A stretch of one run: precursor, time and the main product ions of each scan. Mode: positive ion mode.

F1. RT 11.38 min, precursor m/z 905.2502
<mz>317.0656 319.0720 477.1344 339.1211 475.1493 148.0450 273.0920 137.0246 318.0811 500.1306 374.1329 464.2389 605.1666 476.1411 502.2593 503.1982 259.0897 360.0171</mz>
<intensity>100 73 62 58 46 39 39 38 36 36 35 33 31 30 30 30 30 30</intensity>

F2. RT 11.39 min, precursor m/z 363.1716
<mz>343.1677 226.1243 261.1285 120.0444 344.1798 154.0862 91.0536 328.1908 345.1588 124.0346 225.1120 103.0488 262.1307 361.2176 278.1024 117.0604 149.0750 129.0627</mz>
<intensity>100 44 36 28 21 18 17 15 14 11 8 8 8 6 6 6 5 5</intensity>

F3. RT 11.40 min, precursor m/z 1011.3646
<mz>851.2786 850.3028 849.3117 479.1659 852.2764 378.1319 462.1867 658.2354 853.2703 690.2304 673.2430 504.2036 362.1430 656.2350 655.2424 389.1347 442.1286 343.1540</mz>
<intensity>100 65 64 35 34 25 17 17 16 14 14 12 11 11 10 10 9 9</intensity>

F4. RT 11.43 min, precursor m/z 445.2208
<mz>107.0876 443.2327 109.0305 97.0265 430.3041 292.2265 430.1321 279.0715 306.1071 310.1110 120.0357 428.2923 127.0433 275.1960 428.1186 119.1129 263.0822 293.0919</mz>
<intensity>100 80 67 50 50 49 48 47 46 46 45 42 41 41 40 39 38 38</intensity>

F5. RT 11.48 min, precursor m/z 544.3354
<mz>277.1530 509.2959 333.1928 269.1301 510.3002 289.1610 260.1301 278.1513 465.2751 290.1660 421.2371 344.1485 527.3097 99.0418 270.1278 133.0847 371.2346 280.1805</mz>
<intensity>100 61 32 29 23 23 18 16 13 11 9 9 9 9 8 8 6 6</intensity>

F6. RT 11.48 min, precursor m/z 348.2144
<mz>348.2117 331.1689 294.2447 332.1945 269.1190 276.2339 109.1011 277.2162 130.0700 93.0673 103.0523 314.1712 329.1980 293.2423 284.0778 120.0557 95.0775 91.0621</mz>
<intensity>100 8 7 6 5 4 4 4 4 3 3 3 3 3 3 3 3 2</intensity>

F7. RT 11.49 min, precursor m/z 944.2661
<mz>770.1917 269.1287 752.2464 120.0446 768.2402 753.2185 734.1924 410.1373 456.0904 412.1353 102.1024 326.1545 769.1855 521.2231 446.1572 268.0811 314.3774 451.1571</mz>
<intensity>100 78 73 61 59 47 44 41 40 39 39 39 38 37 36 34 33 33</intensity>

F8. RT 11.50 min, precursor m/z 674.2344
<mz>480.1580 120.0432 361.1490 674.2337 481.1784 348.2153 463.1789 344.1466 350.2265 498.1648 362.1467 349.2087 482.2047 352.2541 278.1065 380.1257 269.1258 378.1280</mz>
<intensity>100 76 73 60 60 56 42 32 31 25 25 21 17 17 16 13 12 12</intensity>

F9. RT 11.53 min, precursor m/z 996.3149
<mz>996.3070 690.2140 922.2858 923.2935 536.1776 805.2672 480.1914 120.0391 479.1767 691.2263 453.1590 803.2691 287.1397 454.1604 866.2662 712.2285 675.2342 279.1003</mz>
<intensity>100 34 26 23 20 19 18 18 18 17 16 13 12 12 11 11 11 10</intensity>

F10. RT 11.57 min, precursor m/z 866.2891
<mz>691.2241 674.2527 676.2230 378.1313 673.2349 278.1075 379.1150 675.2618 573.1891 120.0430 866.2784 572.1849 672.1992 279.1229 463.1937 593.3260 481.1808 295.0906</mz>
<intensity>100 96 73 63 58 57 44 41 38 32 32 30 29 23 22 22 21 20</intensity>

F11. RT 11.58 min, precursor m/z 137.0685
<mz>92.0417 120.0470 121.0450 91.0542 93.0457</mz>
<intensity>100 83 39 35 29</intensity>

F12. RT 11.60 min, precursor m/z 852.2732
<mz>677.2108 660.2326 659.2333 676.2044 120.0476 678.2297 466.1665 852.2797 121.0448 643.2373 379.1343 717.2387 661.2369 642.2198 641.2031 716.2563 658.1858 329.1462</mz>
<intensity>100 93 63 62 47 27 26 24 24 22 21 18 18 18 17 16 14 14</intensity>

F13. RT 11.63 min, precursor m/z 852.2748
<mz>677.2095 676.2075 120.0415 660.2377 659.2158 661.2521 329.1445 484.1664 466.1772 448.1448 282.0871 642.2246 678.2190 121.0516 364.1091 365.1063 643.2339 379.1360</mz>
<intensity>100 97 83 70 48 33 26 26 23 22 21 21 21 21 21 20 17 16</intensity>

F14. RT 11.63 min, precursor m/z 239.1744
<mz>91.0462 104.0528 123.0697 95.0789 107.0810 97.0626 105.0631 131.0833 122.0921 109.0580 111.0835 129.0663 110.1030 202.0900 132.0374 157.0530 189.0884 99.0741</mz>
<intensity>100 80 76 74 71 62 58 55 52 49 40 39 38 36 34 34 33 29</intensity>

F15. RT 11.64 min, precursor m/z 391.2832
<mz>372.1420 130.0615 338.2471 302.0884 355.2392 336.1149 105.0662 144.0808 314.2430 276.1574 121.0439 358.1589 361.1516 277.0952 294.2489 332.1348 340.2311 149.0597</mz>
<intensity>100 98 26 25 25 24 23 22 22 20 19 19 19 19 19 19 19 18</intensity>

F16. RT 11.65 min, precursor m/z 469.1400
<mz>452.1180 453.1143 454.1305 334.1292 362.1124 274.1000 121.0872 356.0398 441.0811 348.9921 103.0494 129.0384 265.1104 344.1216 350.0919 388.1036 287.0735 450.1604</mz>
<intensity>100 39 17 9 9 8 7 7 7 6 6 6 6 6 6 6 6 6</intensity>

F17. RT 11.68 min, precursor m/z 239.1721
<mz>122.0597 109.0494 91.0429 97.0569 105.0738 220.1701 104.0446 120.0734 119.0411 221.1512 111.0338 196.2006 103.0599 145.0986 146.0504 98.0597 117.0628 134.0589</mz>
<intensity>100 89 69 43 36 31 30 27 25 25 24 23 22 22 22 20 20 20</intensity>

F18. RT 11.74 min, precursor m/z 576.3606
<mz>576.3654 558.3458 281.1052 574.4078 283.1182 559.3472 123.0800 122.0671 110.0699 124.0827 560.3529 107.0700 276.2385 294.2340 277.2359 115.0184 282.1279 338.1707</mz>
<intensity>100 73 32 31 27 21 20 16 15 10 8 6 5 5 5 3 3 3</intensity>

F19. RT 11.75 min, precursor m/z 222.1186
<mz>110.0568 104.0480 115.0589 105.0745 102.0389 119.0835 174.0864 151.0690 103.0553 165.0447 130.0584 116.0827 113.0551 123.1093 91.9393</mz>
<intensity>100 95 94 72 54 53 46 42 38 38 34 29 22 22 17</intensity>

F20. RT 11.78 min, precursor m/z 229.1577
<mz>106.0669 91.0487 93.0696 107.0488 109.0224 120.0366 130.1257 122.0983 123.0709 121.0728 127.0320 134.0355 146.0264 109.0944 104.0445 118.0835 117.0536 94.0374</mz>
<intensity>100 46 46 45 45 38 38 37 35 34 32 32 32 31 28 22 18 13</intensity>

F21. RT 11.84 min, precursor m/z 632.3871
<mz>597.3441 632.3814 615.3659 289.1690 377.2211 616.3543 372.2937 333.1935 598.3590 465.2722 431.3074 421.2408 354.2880 413.2968 99.0346 348.1931 408.3095 509.3101</mz>
<intensity>100 97 39 29 18 17 16 15 15 14 14 12 12 12 10 9 9 9</intensity>

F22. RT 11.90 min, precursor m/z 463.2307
<mz>259.1635 109.0282 97.0251 127.0362 102.0885 99.0404 260.1703 299.0560 120.0408 145.0509 187.0602 110.0275 98.0353 300.0550 128.0387 115.0354 300.1846 266.2406</mz>
<intensity>100 58 50 35 20 14 10 5 5 5 4 4 3 3 3 3 2 2</intensity>

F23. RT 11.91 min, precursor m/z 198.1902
<mz>97.0935 107.0843 100.0746 95.0812 114.0918 111.0819 121.1018 125.0935 91.0507 93.0657 128.1077 109.1028 98.0959 123.1128 163.1470 96.0829 108.0873 101.0799</mz>
<intensity>100 96 93 76 54 49 35 35 26 26 23 19 12 10 9 8 8 8</intensity>

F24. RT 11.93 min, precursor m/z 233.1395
<mz>104.0554 103.0511 102.0347 95.0837 135.1174 129.0583 119.0327 161.1236 121.0384 114.1019 105.0652 110.0535 149.0724 233.1433 91.0494 116.0734 136.0413 132.0455</mz>
<intensity>100 78 50 36 30 30 28 28 25 24 23 23 22 22 21 20 20 19</intensity>

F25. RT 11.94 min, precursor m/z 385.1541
<mz>385.1487 299.1102 281.0996 300.1095 282.1049 383.2137</mz>
<intensity>100 16 15 2 1 1</intensity>

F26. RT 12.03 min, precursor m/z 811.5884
<mz>404.2769 405.2792 354.2773 372.2852 408.3085 390.2994 369.2434 351.2320 352.2311 391.2980 305.2286 373.2934 406.2815 337.2504 370.2431 323.2275 355.2827 387.2465</mz>
<intensity>100 60 29 27 25 21 19 17 17 11 10 10 10 10 10 9 8 7</intensity>

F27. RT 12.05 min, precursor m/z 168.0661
<mz>122.0614 126.0520 96.0406 150.0576 94.0627 104.0428 111.0348 112.0340 94.0131 120.0588 140.0740 93.0486 96.9998 98.0558 108.0445 152.0141 95.0811 107.0301</mz>
<intensity>100 90 88 41 25 20 17 12 12 11 10 10 10 10 10 10 8 8</intensity>

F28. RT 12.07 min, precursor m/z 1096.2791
<mz>1096.2705 903.2333 306.0417 378.1300 904.2407 328.0641 283.0749 311.0641 536.1984 611.2281 479.1711 300.0707 295.0911 591.1387 369.1372 905.2365 426.1661 343.1407</mz>
<intensity>100 44 21 18 18 14 13 12 11 11 11 10 9 8 8 8 7 7</intensity>

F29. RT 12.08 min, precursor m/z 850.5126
<mz>447.2360 404.2778 405.2802 406.2845 388.2809 448.2299 354.2738 351.2307 352.2331 109.0255 372.2867 369.2383 323.2380 411.2021 370.2469 408.3104 324.2462 127.0304</mz>
<intensity>100 70 69 21 20 20 17 17 12 11 9 8 8 6 6 6 5 5</intensity>

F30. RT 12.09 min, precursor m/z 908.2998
<mz>447.2306 448.2248 891.2806 892.3134 507.1366 893.2903 445.1370 749.2434 508.2386 353.0845 717.2363 748.4583 750.2591 316.1096 159.0702 453.1658 447.5060 137.0265</mz>
<intensity>100 21 15 10 5 5 4 4 3 3 3 3 3 3 3 3 3 3</intensity>

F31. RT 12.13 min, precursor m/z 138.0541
<mz>120.0507 93.0493 119.9019 92.0403</mz>
<intensity>100 27 16 7</intensity>

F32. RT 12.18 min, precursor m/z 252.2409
<mz>95.0825 105.0686 109.0970 100.0738 91.0463 97.0968 123.1143 121.0984 107.0865 93.0624 111.1088 114.0835 137.0892 96.0848 110.1194 113.0864 149.1310 125.0926</mz>
<intensity>100 94 82 41 37 31 30 25 25 19 19 18 16 15 12 12 12 11</intensity>

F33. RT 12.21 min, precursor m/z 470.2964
<mz>435.2558 391.2312 303.1774 378.1488 347.2024 468.1702 453.2747 436.2587 99.0386 314.1087 285.0915 107.0780 259.1486 348.2123 453.1596 97.1009 304.1797 379.1637</mz>
<intensity>100 33 32 29 28 23 14 13 11 9 8 7 7 5 5 5 5 5</intensity>

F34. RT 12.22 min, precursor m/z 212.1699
<mz>91.0497 107.0816 93.0669 97.0627 95.0785 109.0979 115.0553 131.0893 117.0663 121.0991 119.0816 114.0839 113.0804 96.0806 129.0646 92.0532 98.0606 105.0634</mz>
<intensity>100 90 81 55 48 42 36 36 34 30 28 27 18 16 15 15 15 14</intensity>

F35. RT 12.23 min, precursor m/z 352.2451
<mz>352.2458 350.2278 334.1334 120.0383 299.2017 336.1925 332.2584 105.0721 280.1151 348.1682 110.0566 319.1196 335.0770 119.0397 96.0801 145.0735 125.0974 336.7915</mz>
<intensity>100 13 3 3 3 3 2 2 2 2 2 2 2 2 2 2 2 1</intensity>

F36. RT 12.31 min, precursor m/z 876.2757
<mz>289.1010 684.2344 685.2366 371.1349 666.2269 288.0988 473.1813 372.1348 137.0213 446.1693 683.2266 447.1621 741.2527 876.2702 529.2099 295.0991 373.1479 470.1224</mz>
<intensity>100 75 71 61 55 52 45 45 36 34 33 31 29 27 26 26 22 22</intensity>

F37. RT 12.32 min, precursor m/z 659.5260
<mz>294.2429 109.1011 295.2449 277.2179 312.2513 276.2311 107.0823 172.1334 352.2437 119.0827 105.0666 278.2169 95.0788 173.1207 135.1167 125.0958 120.0420 91.0501</mz>
<intensity>100 29 21 20 12 9 8 5 4 4 4 4 4 3 3 3 3 3</intensity>

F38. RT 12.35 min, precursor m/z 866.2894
<mz>691.2247 120.0426 674.2459 656.2377 673.2321 692.2321 690.2231 675.2443 295.0913 866.2770 379.1313 480.1788 655.2293 378.1281 121.0439 657.2390 479.1702 731.2667</mz>
<intensity>100 83 75 60 52 41 34 31 30 25 25 22 21 20 20 18 18 15</intensity>

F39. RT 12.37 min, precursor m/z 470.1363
<mz>452.1235 470.1297 453.1260 426.1421 378.1489 287.0756 454.1316 406.1217 468.1347 336.1138 424.1273 427.1374 130.0512 332.1096 146.0267 379.1519 319.1037 351.0919</mz>
<intensity>100 28 25 9 6 4 4 3 3 2 2 2 2 2 2 2 2 2</intensity>

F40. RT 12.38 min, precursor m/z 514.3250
<mz>479.2804 303.1804 347.2037 391.2307 480.2875 435.2549 497.2829 259.1479 514.3193 348.2100 125.0932 495.1682 481.2792 327.2010 215.1240 260.1438 97.0969 133.0810</mz>
<intensity>100 40 30 17 17 13 11 9 8 7 6 6 6 5 4 3 3 3</intensity>

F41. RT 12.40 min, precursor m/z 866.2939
<mz>120.0429 691.2264 674.2468 121.0462 673.2340 656.2357 692.2279 675.2509 137.0217 690.2258 295.0902 480.1815 159.0771 379.1322 655.2343 479.1741 378.1271 657.2363</mz>
<intensity>100 39 37 25 22 20 18 15 14 13 10 10 10 10 10 9 9 9</intensity>

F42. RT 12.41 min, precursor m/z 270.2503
<mz>95.0814 109.0990 107.0829 91.0489 105.0667 121.0959 100.0733 96.0842 111.1059 119.0827 93.0621 97.0606 135.1193 252.2344 139.1065 250.2198 177.1593 114.0906</mz>
<intensity>100 57 53 41 34 31 27 26 24 22 21 19 16 13 12 11 9 9</intensity>

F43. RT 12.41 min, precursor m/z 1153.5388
<mz>866.2824 867.2861 655.2350 479.1763 672.2133 868.2913 673.2349 690.2229 656.2374 378.1287 730.2675 120.0436 462.1958 480.1790 731.2626 497.1858 361.1490 674.2376</mz>
<intensity>100 47 19 15 13 12 10 8 7 7 6 5 4 4 3 3 3 3</intensity>

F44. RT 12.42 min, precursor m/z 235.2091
<mz>109.0510 91.0502 117.0562 104.0603 108.0531 95.0854 141.0854 122.0553 94.0538 105.0705 93.0710 103.0547 130.0611 135.0851 147.1411 118.0585 126.0492 95.0200</mz>
<intensity>100 40 30 23 22 17 16 15 14 14 13 12 11 11 10 8 6 4</intensity>

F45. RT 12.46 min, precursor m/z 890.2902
<mz>302.1147 698.2661 479.1239 602.4040 303.1075 544.1795 385.1323 426.2696 380.2589 159.0798 349.0391 430.0563 540.2943 563.1986 869.2700 314.2513 480.1983 607.1743</mz>
<intensity>100 69 67 65 61 60 59 58 52 49 49 48 48 47 46 45 45 44</intensity>

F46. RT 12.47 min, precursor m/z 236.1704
<mz>103.0522 109.0531 91.0411 107.0666 104.0512 131.0494 121.0770 105.0752 106.0660 134.0571 136.1029 108.1096 122.0521 142.0481 149.1876 130.0762 123.0567 116.0456</mz>
<intensity>100 56 30 28 27 24 18 15 15 13 13 11 10 10 10 9 7 7</intensity>

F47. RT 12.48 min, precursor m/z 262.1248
<mz>262.1248 91.0516 252.0892 105.0723 95.0871 138.1086 148.1212 151.1560 107.0850 140.0711 259.1322 115.0539 260.1322 90.9816 121.0383 92.0542 108.1110 103.0483</mz>
<intensity>100 11 8 7 6 6 5 5 5 5 5 4 4 4 3 3 3 2</intensity>

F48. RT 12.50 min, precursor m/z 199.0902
<mz>126.0429 129.0435 127.0523 155.0597 128.0596 182.0631 99.0205 130.0449 105.0383 116.0435 154.0441 102.0340 103.0655 152.0632 97.0552 101.0408 117.0690 156.0560</mz>
<intensity>100 71 71 47 30 27 26 24 23 21 17 14 12 11 10 9 9 9</intensity>

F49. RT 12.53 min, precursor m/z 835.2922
<mz>394.2306 643.2317 372.1014 463.2524 471.1293 507.1383 461.1011 469.0507 284.2419 332.2599 355.8631 297.0706 359.1496 445.0746 645.2054 270.2294 378.1349 398.1743</mz>
<intensity>100 98 92 88 88 80 79 77 74 73 70 68 68 68 68 67 65 65</intensity>

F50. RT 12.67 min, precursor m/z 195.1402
<mz>117.0679 119.0843 120.0468 116.1139 97.0655 115.0507 98.0457 107.0822 99.0337 94.0267 177.1623 111.0758 91.0449 122.1311 130.9048 73.0916 100.0080 120.8759</mz>
<intensity>100 72 53 50 43 43 42 41 36 30 29 26 21 14 12 11 7 6</intensity>

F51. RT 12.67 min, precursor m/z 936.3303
<mz>586.3536 691.2319 479.1747 569.3298 591.3224 305.1738 459.1865 590.0915 638.3945 148.1150 505.1662 516.1951 462.1090 338.1501 389.2577 432.1935 474.1418 316.3804</mz>
<intensity>100 99 71 54 54 52 50 49 48 47 47 47 45 43 43 43 43 42</intensity>

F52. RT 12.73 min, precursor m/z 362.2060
<mz>346.1931 91.0472 153.1001 109.0626 329.0965 312.0853 343.1038 345.2073 282.1842 105.0569 328.1939 107.0869 310.2019 347.1824 301.0857 260.0225 271.2372 319.1359</mz>
<intensity>100 94 83 50 38 37 36 34 34 32 31 29 28 28 26 25 25 25</intensity>

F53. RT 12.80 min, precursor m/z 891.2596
<mz>356.0517 338.0405 357.0575 395.0671 310.0510 699.2111 311.0587 339.0779 700.2512 367.0667 379.1425 701.2094 488.2772 875.2881 682.2007 307.2260 298.0438 355.0854</mz>
<intensity>100 79 78 64 63 59 50 47 38 35 34 33 32 32 31 29 28 27</intensity>

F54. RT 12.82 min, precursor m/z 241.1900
<mz>107.0841 97.0607 95.0826 105.0687 91.0502 121.0994 109.1005 93.0666 113.0579 131.0791 111.1065 119.0873 149.0932 108.0862 125.0666 99.0460 98.0665 94.0665</mz>
<intensity>100 61 58 40 37 31 30 29 28 16 10 10 8 8 8 6 6 5</intensity>

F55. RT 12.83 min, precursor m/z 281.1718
<mz>263.0838 105.0651 146.0544 107.0860 262.0918 95.0792 279.1694 91.0522 133.0958 103.0548 264.1053 265.1644 129.0642 130.0682 109.0972 131.0769 157.0769 98.0853</mz>
<intensity>100 71 32 32 31 31 29 28 28 26 24 23 23 23 22 21 19 17</intensity>

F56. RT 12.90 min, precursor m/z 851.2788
<mz>659.2364 691.2219 658.2312 660.2366 690.2197 692.2311 641.2293 851.2692 640.2239 295.0894 673.2134 716.2568 378.1260 105.0317 263.0985 137.0230 642.2371 479.1693</mz>
<intensity>100 54 43 30 25 21 18 16 15 15 13 12 12 12 10 9 7 7</intensity>

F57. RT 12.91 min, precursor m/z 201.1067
<mz>91.0499 124.0377 106.0258 184.0759 92.0535 128.0595 115.0518 123.0534 125.0410</mz>
<intensity>100 27 12 9 9 7 6 5 2</intensity>

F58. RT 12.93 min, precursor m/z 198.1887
<mz>91.0486 124.0402 128.0574 106.0276 95.0801 100.0786 93.0651 102.0407 107.0820 116.0526 114.0352 129.0641 109.1203 115.0578 111.0870 184.0693 97.1024 103.0552</mz>
<intensity>100 24 17 17 7 7 7 6 6 4 4 4 4 3 3 3 3 3</intensity>

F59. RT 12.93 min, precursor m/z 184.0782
<mz>107.0836 124.0394 95.0852 93.0640 91.0521 109.1027 121.1039 106.0240 97.0650 111.0848 105.0677 128.0683 115.0531 123.1183 102.0552 125.0887 99.0789 110.0999</mz>
<intensity>100 48 42 42 35 35 26 25 24 21 20 18 16 12 12 11 10 10</intensity>

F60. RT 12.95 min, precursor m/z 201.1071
<mz>91.0499 124.0384 106.0271 92.0534 128.0611 184.0737 123.0560 125.0411 107.0292 115.0578 105.0608 94.0271 93.0593 145.0628</mz>
<intensity>100 14 12 9 7 6 3 3 2 2 1 1 1 1</intensity>

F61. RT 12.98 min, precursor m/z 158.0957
<mz>103.0494 102.0423 113.1234 106.0913 91.0515 93.9507 92.0555</mz>
<intensity>100 58 47 32 29 18 7</intensity>

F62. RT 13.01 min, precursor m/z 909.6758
<mz>399.3418 398.3382 400.3466 401.3508 399.1388 400.0853</mz>
<intensity>100 72 45 4 2 1</intensity>

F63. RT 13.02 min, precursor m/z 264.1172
<mz>130.0330 102.0313 247.0862 120.0463 116.0501 248.0874 165.0675 262.0938 131.0417 121.0446 105.0601 103.0464 119.0835 129.0583 115.0520 117.0450 142.0520 145.0742</mz>
<intensity>100 49 47 28 17 16 13 13 12 8 8 6 6 5 4 4 3 3</intensity>

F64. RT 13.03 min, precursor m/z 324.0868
<mz>103.0482 322.2305 131.0513 306.0851 307.0721 120.0408 272.2018 121.0382 289.2068 105.0817 288.0763 95.0849 119.0816 146.0538 190.0479 263.1748 107.0803 109.0231</mz>
<intensity>100 86 31 30 22 19 14 14 13 13 13 12 12 11 11 11 11 11</intensity>

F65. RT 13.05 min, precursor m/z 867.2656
<mz>675.2363 676.2327 691.2267 674.2252 692.2198 399.3457 398.3408 406.2963 657.2204 658.2229 295.0869 464.2942 690.2197 296.0950 732.2405 480.1769 464.1828 121.0294</mz>
<intensity>100 71 41 40 35 33 27 24 24 19 19 19 17 15 14 14 12 11</intensity>

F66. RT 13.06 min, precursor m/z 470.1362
<mz>452.1213 453.1259 470.1308 426.1437 428.2825 336.1131 265.0598 146.0255 427.1404 454.1243 362.1195 434.1281 287.0750 261.0970 120.0438 130.0306 348.1047 388.1002</mz>
<intensity>100 24 20 8 6 4 3 3 3 3 3 3 2 2 2 2 2 2</intensity>

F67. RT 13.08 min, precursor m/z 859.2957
<mz>456.1378 456.2374 399.3364 398.3466 455.1445 406.2981 120.0424 288.0968 400.3457 457.1774 276.2358 289.0980 353.2614 458.1785 666.2397 295.2547 438.1513 391.1519</mz>
<intensity>100 65 64 62 57 46 45 43 40 39 36 34 33 27 27 26 26 23</intensity>

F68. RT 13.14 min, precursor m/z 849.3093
<mz>120.0420 674.2443 849.3036 656.2424 673.2406 655.2281 657.2615 121.0434 675.2493 639.2527 295.0865 278.1111 462.1753 159.0735 279.1115 286.1415 658.2542 268.1147</mz>
<intensity>100 61 46 37 35 22 21 18 15 10 10 9 8 7 6 6 6 6</intensity>

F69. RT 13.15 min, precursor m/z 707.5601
<mz>284.2567 266.2464 406.2947 302.2668 285.2606 407.2963 353.2492 267.2500 109.1001 307.2399 303.2700 335.2381 388.2803 95.0813 114.0906 354.2457 308.2411 121.1001</mz>
<intensity>100 65 65 35 23 18 12 12 10 9 8 7 4 4 4 4 3 3</intensity>

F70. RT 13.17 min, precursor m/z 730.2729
<mz>324.2480 428.2729 325.2562 406.2933 328.1277 398.3358 326.2421 429.2784 399.3397 407.2937 328.2326 322.1801 292.2315 469.3056 310.2272 353.2570 329.1915 699.3981</mz>
<intensity>100 25 17 14 11 8 6 6 5 4 3 3 3 3 3 2 2 2</intensity>

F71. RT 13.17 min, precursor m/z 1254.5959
<mz>849.3035 850.3052 655.2338 673.2441 656.2432 851.3056 638.2524 462.1958 611.2258 479.1743 674.2485 852.2999 480.1959 639.2562 657.2490 361.1501 120.0436 713.2864</mz>
<intensity>100 47 29 13 13 12 8 6 6 5 5 3 3 3 3 3 2 2</intensity>

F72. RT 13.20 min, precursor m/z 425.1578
<mz>120.0432 378.1245 121.0457 388.2806 361.1470 92.0451 370.2705 335.2310 406.2922 278.1130 353.2511 379.1519 389.2846 137.0215 371.2703 295.0894 343.1516 352.2639</mz>
<intensity>100 8 7 7 6 6 5 5 4 4 4 4 4 3 3 3 2 2</intensity>

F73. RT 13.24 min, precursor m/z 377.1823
<mz>359.2327 342.2018 341.2187 101.0558 324.1926 360.2349 120.0440 323.2123 305.1955 358.2364 343.2178 325.1902 146.0539 300.1907 315.2468 375.2315 298.2056 361.2355</mz>
<intensity>100 56 53 41 39 31 18 16 13 12 12 11 10 10 10 9 8 8</intensity>

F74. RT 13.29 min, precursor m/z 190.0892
<mz>130.0612 103.0542 104.0450 129.0508 128.0585 118.0675 91.0439 102.0424 97.0576 119.0419 154.0705 93.0489 155.0708 131.0626 92.0465 106.0791 105.0308 120.0371</mz>
<intensity>100 83 67 34 32 31 29 29 28 25 25 24 24 22 22 21 19 18</intensity>

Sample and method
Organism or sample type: Bacteria (unidentified marine isolate)
MS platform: micrOTOF-Q II
Study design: Marine bacteria isolates were grown in A1 liquid medium and extracted with ethyl acetate for molecular networking. Isolates are annotated with insecticidal and cytotoxic activity and origin.
Insecticidal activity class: B
Material: bacterial culture extract
Medium: A1 liquid medium
Extract: ethyl acetate
Method: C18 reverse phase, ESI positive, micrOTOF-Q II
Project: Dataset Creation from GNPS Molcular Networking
